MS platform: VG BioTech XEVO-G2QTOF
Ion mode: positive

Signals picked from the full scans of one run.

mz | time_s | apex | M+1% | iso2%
97.972 | 6 | 6.8e1 | - | -
97.968 | 8 | 8.0e1 | - | -
141.957 | 13 | 8.2e1 | - | -
97.970 | 35 | 4.6e1 | - | -
179.048 | 58 | 4.4e2 | - | -
76.021 | 58 | 1.6e2 | - | -
233.056 | 59 | 1.9e2 | - | -
162.022 | 59 | 4.0e2 | - | -
245.060 | 59 | 3.7e1 | - | -
135.046 | 119 | 8.2e1 | - | -
163.039 | 121 | 8.4e2 | 15 | 5
165.055 | 121 | 4.5e1 | - | -
355.108 | 121 | 6.8e1 | - | -
337.089 | 121 | 4.4e1 | - | -
117.032 | 121 | 3.9e1 | - | -
145.030 | 122 | 7.2e1 | - | -
120.080 | 137 | 4.1e2 | - | -
111.043 | 149 | 4.6e1 | - | -
163.040 | 151 | 6.3e2 | - | -
517.127 | 153 | 7.5e1 | - | -
163.036 | 155 | 1.2e2 | - | -
146.033 | 161 | 1.5e2 | - | -
136.046 | 161 | 8.0e1 | - | -
163.039 | 162 | 4.9e3 | 13 | -
145.028 | 162 | 7.3e2 | - | -
117.032 | 162 | 2.7e2 | - | -
355.109 | 162 | 1.1e2 | - | -
355.090 | 162 | 4.4e1 | - | -
135.042 | 163 | 2.9e2 | - | -
355.099 | 163 | 9.7e1 | - | -
89.040 | 163 | 7.1e1 | - | -
287.055 | 183 | 2.5e3 | - | -
449.108 | 183 | 1.8e3 | - | -
611.167 | 183 | 2.4e2 | - | -
288.058 | 184 | 9.6e2 | - | -
596.174 | 184 | 1.1e2 | - | -
757.225 | 188 | 1.2e3 | - | -
611.157 | 193 | 1.8e2 | - | -
177.054 | 201 | 2.1e2 | - | -
163.038 | 204 | 1.2e2 | - | -
117.032 | 205 | 6.2e1 | - | -
145.049 | 228 | 3.9e1 | - | -
153.017 | 235 | 9.9e1 | - | -
303.051 | 236 | 2.4e3 | - | -
304.058 | 236 | 2.6e2 | - | -
137.026 | 236 | 1.2e2 | - | -
287.054 | 246 | 1.9e3 | 18 | -
137.022 | 246 | 6.7e1 | - | -
157.066 | 252 | 7.2e1 | - | -
121.026 | 252 | 3.8e1 | - | -
153.019 | 252 | 2.0e2 | - | -
287.054 | 253 | 2.3e3 | 16 | -
165.017 | 253 | 1.1e2 | - | -
137.098 | 262 | 6.1e1 | - | -
133.101 | 263 | 2.2e2 | - | -
137.095 | 263 | 1.1e2 | - | -
265.159 | 277 | 2.2e2 | - | -
591.286 | 278 | 6.0e2 | - | -
592.281 | 278 | 1.7e2 | - | -
572.291 | 278 | 9.0e1 | - | -
573.274 | 279 | 1.3e2 | - | -
576.308 | 279 | 8.2e1 | - | -
592.262 | 279 | 5.2e1 | - | -
109.101 | 292 | 2.0e2 | - | -
135.117 | 294 | 2.1e2 | - | -
719.317 | 305 | 8.3e1 | - | -
721.327 | 306 | 3.6e1 | - | -
572.277 | 312 | 1.2e2 | - | -
122.027 | 315 | 8.1e2 | - | -
173.097 | 315 | 2.2e2 | - | -
265.163 | 315 | 1.5e2 | - | -
283.175 | 315 | 1.4e2 | - | -
422.199 | 315 | 8.9e2 | - | -
302.188 | 315 | 8.3e1 | - | -
157.103 | 330 | 2.4e1 | - | -
169.086 | 332 | 8.7e2 | - | -
125.096 | 333 | 1.7e2 | - | -
123.081 | 335 | 2.7e2 | - | -
107.084 | 335 | 7.0e1 | - | -
169.086 | 347 | 1.3e3 | - | -
123.081 | 352 | 4.5e2 | - | -
125.097 | 352 | 1.4e2 | - | -
107.086 | 353 | 6.7e1 | - | -
125.058 | 354 | 5.7e1 | - | -
169.093 | 359 | 1.3e2 | - | -
169.083 | 359 | 1.9e2 | - | -
569.241 | 371 | 7.2e1 | - | -
169.089 | 373 | 2.4e2 | - | -
389.248 | 373 | 7.2e1 | - | -
551.231 | 375 | 2.2e2 | 45 | -
472.277 | 375 | 1.1e2 | - | -
237.164 | 375 | 5.4e1 | - | -
471.295 | 376 | 6.3e1 | - | -
435.256 | 376 | 1.9e2 | - | -
169.084 | 376 | 1.8e2 | - | -
453.260 | 376 | 4.2e1 | - | -
265.152 | 414 | 1.6e2 | - | -
469.262 | 415 | 9.5e2 | 37 | -
169.086 | 415 | 5.0e2 | - | -
265.163 | 415 | 3.5e2 | - | -
